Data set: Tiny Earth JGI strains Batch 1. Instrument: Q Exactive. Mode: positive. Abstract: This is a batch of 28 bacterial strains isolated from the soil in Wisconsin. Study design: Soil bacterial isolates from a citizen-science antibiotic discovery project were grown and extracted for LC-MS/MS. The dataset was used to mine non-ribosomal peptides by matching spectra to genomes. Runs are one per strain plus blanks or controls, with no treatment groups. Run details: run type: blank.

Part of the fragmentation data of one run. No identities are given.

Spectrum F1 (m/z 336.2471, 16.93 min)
m/z 322.2300 100, 321.2281 6, 319.2989 3, 304.2195 18, 254.1307 7, 253.1289 3, 238.1354 43, 237.1341 24, 236.1215 4, 235.1178 2, 220.1245 3, 219.1230 2, 186.0291 19, 185.0300 27, 170.0339 13, 169.0351 21, 168.0181 8, 167.0194 15, 154.0388 7, 153.0400 14, 152.0232 5, 151.0245 9, 135.0287 2, 95.0855 2, 81.0700 2, 69.0450 6

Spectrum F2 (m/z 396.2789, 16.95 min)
m/z 382.2513 10, 380.3178 45, 364.3225 68, 354.2098 19, 352.1929 6, 348.2907 20, 346.2754 6, 296.1419 12, 295.1399 6, 212.0446 11, 211.0451 16, 160.0625 13, 160.0566 17, 159.0587 100, 146.0418 10, 145.0430 57, 130.0520 16, 130.0478 20, 129.0482 94, 113.0170 7, 93.0372 7

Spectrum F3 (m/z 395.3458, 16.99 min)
m/z 395.3460 100, 381.2499 1, 379.3144 5, 363.3195 7, 347.2885 2, 345.2724 1, 295.1388 2, 211.0451 3, 210.0475 1, 159.0588 16, 145.0431 8, 129.0483 15, 127.0327 1, 113.0171 1, 111.0378 1, 93.0373 1, 69.0455 1

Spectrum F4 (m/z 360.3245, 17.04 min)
m/z 268.3002 64, 199.1693 3, 91.0549 100, 58.0660 39

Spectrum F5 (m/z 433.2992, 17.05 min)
m/z 433.2992 55, 351.1842 4, 299.0800 8, 297.1008 9, 283.0851 13, 281.1059 20, 267.0904 18, 248.9918 2, 247.0124 14, 232.9968 9, 230.9810 9, 229.0018 100, 214.9862 50, 213.0069 33, 210.9912 7, 198.9913 14, 197.0121 22, 196.9757 4, 194.9963 3

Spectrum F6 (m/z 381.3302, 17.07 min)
m/z 381.3302 100, 365.2988 4, 363.3195 7, 347.2882 2, 345.2726 1, 182.1906 1, 147.0223 1, 145.0431 15, 131.0276 2, 129.0483 13, 127.0328 1, 113.0170 1, 111.0379 1, 100.0762 1

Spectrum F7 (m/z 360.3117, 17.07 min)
m/z 268.3003 60, 199.1696 3, 91.0549 100, 58.0660 38

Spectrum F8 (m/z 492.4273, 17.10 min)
m/z 475.4007 74, 457.3878 6, 407.3021 2, 391.3067 16, 239.1134 29, 223.1184 10, 221.1027 8, 171.0143 100, 155.0193 21, 153.0037 44, 137.0088 9

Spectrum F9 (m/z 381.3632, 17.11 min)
m/z 365.2989 23, 363.3195 44, 347.2885 15, 345.2738 3, 147.0223 5, 145.0431 100, 131.0275 13, 129.0482 91, 127.0326 6, 113.0169 4, 111.0377 6, 100.0763 3

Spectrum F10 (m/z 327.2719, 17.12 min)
m/z 327.2717 61, 309.2610 4, 249.2577 2, 159.0839 2, 145.0683 5, 131.0527 5, 121.0320 3, 117.0371 8, 113.0270 2, 109.1017 4, 97.1018 3, 95.0862 4, 95.0165 100, 83.0862 3, 81.0706 5, 77.0061 45, 71.0863 3, 69.0707 4, 67.0550 4, 57.0708 3

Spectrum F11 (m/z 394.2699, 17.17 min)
m/z 380.2538 68, 379.2511 3, 378.2388 4, 362.2419 10, 322.2300 4, 312.1538 3, 308.1601 2, 296.1596 7, 294.1434 68, 293.1423 19, 252.1514 3, 238.1360 3, 227.2008 12, 212.0641 3, 211.0641 3, 210.0477 100, 209.0484 91, 183.0509 3, 169.0349 3, 167.0557 3, 91.0580 3, 73.0475 5

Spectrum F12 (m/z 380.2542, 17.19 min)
m/z 380.2544 62, 374.0213 4, 362.2418 15, 294.1437 58, 293.1420 18, 230.0017 4, 229.0015 4, 223.8496 4, 214.0064 5, 210.0478 100, 209.0484 84, 204.0217 3, 145.0431 4, 133.0865 4, 89.0604 4, 86.9229 3, 81.0705 4, 73.0474 4, 69.0457 6, 57.0707 3

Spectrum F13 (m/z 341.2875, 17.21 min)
m/z 341.2876 88, 331.2668 3, 296.2956 6, 149.0629 3, 145.0684 3, 131.0526 20, 109.1016 3, 109.0321 100, 97.1018 3, 95.0861 6, 95.0164 7, 93.0372 3, 91.0217 7, 85.1019 3, 83.0862 4, 81.0706 5, 77.0061 5, 71.0864 5, 69.0708 4, 67.0551 3, 61.0112 3, 57.0708 6

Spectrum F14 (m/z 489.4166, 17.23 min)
m/z 489.4161 100, 471.4045 9, 405.3220 21, 253.1293 6, 239.1131 2, 237.1341 44, 235.1188 4, 219.1236 4, 185.0300 62, 171.0144 9, 169.0350 51, 167.0194 38, 155.0192 3, 153.0401 31, 153.0038 5, 151.0244 19, 135.0294 6

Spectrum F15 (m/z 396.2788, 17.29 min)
m/z 382.2514 10, 380.3175 36, 364.3224 60, 348.2909 27, 296.1410 9, 212.0443 14, 211.0449 18, 160.0623 19, 160.0575 14, 159.0588 91, 146.0468 5, 146.0418 9, 145.0431 48, 130.0516 17, 130.0476 17, 129.0483 100, 113.0169 6, 93.0372 7, 69.0455 4, 58.0660 6

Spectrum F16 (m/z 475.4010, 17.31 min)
m/z 475.3988 23, 461.3847 8, 407.2995 3, 391.3065 12, 284.2667 3, 283.2638 3, 239.1135 24, 237.1340 3, 225.0432 3, 223.1179 8, 221.1026 7, 185.0295 3, 172.0138 3, 171.0144 100, 169.0350 5, 155.0193 26, 153.0037 33, 137.0085 7, 107.0494 3, 89.0604 3, 69.0456 6

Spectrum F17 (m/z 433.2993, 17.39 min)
m/z 433.2990 37, 351.1843 2, 299.0800 5, 297.1006 5, 283.2635 100, 283.0850 8, 281.1058 12, 267.0903 12, 247.0123 7, 232.9968 4, 230.9811 7, 229.0018 66, 214.9862 30, 213.0069 21, 210.9911 5, 198.9912 8, 197.0120 13, 196.9756 3, 194.9964 2, 89.0603 2

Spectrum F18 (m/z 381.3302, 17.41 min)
m/z 381.3301 100, 365.2985 3, 363.3194 6, 347.2885 2, 145.0431 15, 131.0274 2, 129.0483 13, 127.0327 1, 113.0172 1, 111.0376 1

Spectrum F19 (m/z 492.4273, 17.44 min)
m/z 475.4005 83, 457.3887 6, 407.3018 3, 391.3064 17, 239.1133 35, 223.1183 12, 221.1027 9, 171.0142 100, 155.0193 23, 153.0036 55, 137.0087 13

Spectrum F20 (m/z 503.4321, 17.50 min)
m/z 489.4165 100, 471.4042 11, 405.3224 27, 309.2794 4, 253.1290 7, 237.1341 50, 235.1185 7, 219.1236 7, 185.0300 70, 171.0144 5, 169.0351 57, 167.0194 46, 153.0401 34, 153.0038 4, 151.0245 26, 135.0296 6

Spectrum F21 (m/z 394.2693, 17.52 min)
m/z 380.2541 74, 379.2529 3, 378.2380 4, 362.2425 14, 322.2301 6, 312.1544 3, 296.1595 8, 294.1435 71, 293.1425 23, 252.1512 3, 251.1498 3, 237.1340 3, 227.2013 7, 212.0637 3, 211.0641 3, 210.0478 100, 209.0485 98, 194.0533 2, 183.0508 2, 169.0354 3, 167.0557 2, 150.0269 3, 91.0580 5, 73.0476 3

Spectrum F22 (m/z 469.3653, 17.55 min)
m/z 469.3642 92, 453.3333 12, 451.3543 50, 379.3145 100, 321.3264 10, 217.0826 4, 185.0298 4, 171.0141 4, 169.0352 4, 167.0559 5, 149.0452 3, 139.0689 39, 89.0603 3, 69.0457 4

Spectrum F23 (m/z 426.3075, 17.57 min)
m/z 409.3036 6, 409.2802 86, 408.3282 13, 408.3000 3, 394.3329 12, 382.3329 5, 354.3389 17, 337.1022 3, 282.3169 3, 243.1417 2, 173.0188 3, 173.0110 14, 172.9937 100, 171.1383 5, 171.0142 4, 156.9986 53, 154.9827 5, 138.9875 2, 122.9701 2, 103.8593 2, 98.0493 3, 95.0861 2, 95.0166 2, 89.0601 2, 83.9517 2, 81.0554 2, 69.0455 3

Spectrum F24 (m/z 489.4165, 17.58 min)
m/z 489.4162 100, 471.4035 8, 405.3221 20, 253.1286 6, 237.1341 46, 235.1184 6, 219.1240 5, 185.0300 62, 171.0144 10, 169.0351 52, 167.0194 37, 155.0193 1, 153.0400 32, 153.0036 5, 151.0245 26, 137.0087 3, 135.0294 7

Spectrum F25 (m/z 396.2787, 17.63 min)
m/z 382.2503 15, 380.3170 40, 364.3223 63, 348.2908 21, 346.2748 6, 296.1406 10, 295.1405 6, 212.0456 12, 211.0449 22, 160.0623 15, 160.0576 13, 159.0587 100, 146.0465 8, 146.0414 8, 145.0430 52, 130.0516 16, 130.0476 16, 129.0482 99, 113.0168 5

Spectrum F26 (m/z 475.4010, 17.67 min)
m/z 475.4000 23, 461.3857 7, 391.3059 7, 239.1134 22, 223.1185 7, 221.1028 5, 185.0301 6, 172.0138 3, 171.0144 100, 169.0352 3, 155.0194 21, 153.0038 30, 137.0088 6

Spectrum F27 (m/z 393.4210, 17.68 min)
m/z 393.4209 8, 379.2520 26, 377.2364 2, 361.2409 4, 321.2277 2, 295.1579 4, 293.1422 40, 251.1497 3, 237.1337 3, 211.0639 2, 209.0484 100, 150.0270 4, 149.0237 4, 73.0476 3

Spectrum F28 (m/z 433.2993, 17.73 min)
m/z 433.2990 56, 351.1842 3, 299.0799 9, 297.1008 10, 283.0850 12, 281.1058 18, 267.0902 19, 247.0122 9, 232.9965 5, 230.9810 9, 229.0017 100, 214.9861 47, 213.0069 34, 212.9708 2, 210.9911 10, 198.9912 12, 197.0120 21, 196.9756 6, 194.9962 5

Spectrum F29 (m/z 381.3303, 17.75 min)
m/z 381.3302 100, 365.2987 4, 363.3195 7, 347.2884 2, 345.2722 1, 147.0222 1, 145.0431 16, 131.0275 2, 129.0483 14, 127.0326 1, 113.0170 1, 111.0377 1

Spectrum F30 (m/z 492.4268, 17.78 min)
m/z 475.4007 68, 457.3888 4, 391.3068 15, 239.1134 26, 223.1186 9, 221.1025 8, 171.0143 100, 155.0193 21, 153.0037 32, 137.0087 8

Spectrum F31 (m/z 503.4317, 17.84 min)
m/z 489.4163 100, 471.4041 11, 405.3221 24, 341.2285 2, 253.1291 8, 237.1341 50, 235.1190 5, 219.1234 7, 185.0301 76, 171.0144 6, 169.0350 58, 167.0194 49, 153.0401 35, 153.0037 2, 151.0244 26, 135.0296 6, 69.0455 2

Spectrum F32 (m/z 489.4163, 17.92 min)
m/z 489.4164 100, 471.4044 10, 433.2511 3, 405.3221 23, 377.1880 10, 321.1258 4, 265.0628 3, 253.1291 7, 239.1134 2, 237.1341 51, 235.1183 4, 219.1235 6, 185.0300 67, 171.0143 12, 169.0350 57, 167.0194 35, 155.0191 4, 153.0401 32, 153.0036 6, 151.0245 20, 135.0294 5, 57.0707 3

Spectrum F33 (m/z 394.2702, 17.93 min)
m/z 380.2538 64, 379.2525 2, 378.2368 5, 362.2426 11, 322.2305 6, 312.1541 2, 308.1594 3, 296.1582 6, 295.1578 3, 294.1436 74, 293.1423 25, 282.1763 4, 281.1732 2, 252.1508 3, 251.1499 2, 238.1359 2, 237.1339 3, 227.2008 7, 212.0638 2, 211.0642 2, 210.0478 100, 209.0484 99, 185.0300 3, 183.0508 3, 167.0558 3, 151.0244 2, 91.0582 4, 73.0476 3

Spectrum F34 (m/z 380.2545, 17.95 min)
m/z 380.2538 56, 378.1444 2, 362.2428 12, 326.8756 2, 310.1685 2, 296.1590 5, 296.1402 3, 294.1432 67, 293.1419 14, 230.0016 2, 229.0016 5, 227.2090 2, 211.0649 2, 210.0477 100, 209.0485 74, 146.1292 2, 113.0759 2, 95.0861 2, 91.0580 3, 89.0605 3, 73.0475 3, 71.0866 2, 69.0456 23

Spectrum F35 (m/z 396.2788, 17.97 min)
m/z 382.2509 13, 380.3170 38, 364.3223 63, 348.2912 24, 346.2747 5, 296.1410 10, 295.1400 5, 212.0441 13, 211.0450 21, 160.0622 18, 160.0574 12, 159.0587 100, 146.0468 6, 146.0416 8, 145.0430 54, 130.0517 14, 130.0477 18, 129.0482 100, 113.0171 6, 93.0373 5

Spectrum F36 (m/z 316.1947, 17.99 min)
m/z 204.1306 28, 113.9097 30, 106.0869 59, 88.0764 100, 57.0708 45

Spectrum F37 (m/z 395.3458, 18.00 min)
m/z 395.3461 100, 381.2498 2, 379.3146 4, 363.3197 8, 347.2885 3, 345.2725 1, 295.1386 2, 294.1431 1, 211.0451 5, 210.0479 1, 209.0484 1, 161.0380 1, 159.0588 17, 145.0432 8, 141.0483 1, 129.0483 16, 127.0327 1, 113.0170 1, 111.0378 1, 93.0373 1

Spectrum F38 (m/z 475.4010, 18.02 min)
m/z 475.3996 19, 461.3843 5, 393.2977 3, 391.3068 8, 239.1135 18, 223.1181 6, 223.0640 3, 221.1028 4, 185.0301 5, 172.0135 5, 171.0143 100, 169.0348 4, 167.0195 3, 155.0193 24, 153.0037 28, 137.0089 8

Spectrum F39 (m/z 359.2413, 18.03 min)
m/z 359.2410 100, 345.3186 23, 313.2924 9, 131.0892 12, 117.0736 9, 109.0321 14, 95.0165 4, 93.0373 79, 89.0603 2, 75.0269 9, 71.0863 2, 61.0112 2, 57.0707 4

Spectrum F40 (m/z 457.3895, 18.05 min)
m/z 391.3062 8, 323.2946 2, 239.1133 15, 223.1184 5, 221.1024 3, 171.0143 100, 155.0193 25, 153.0037 29, 137.0088 7
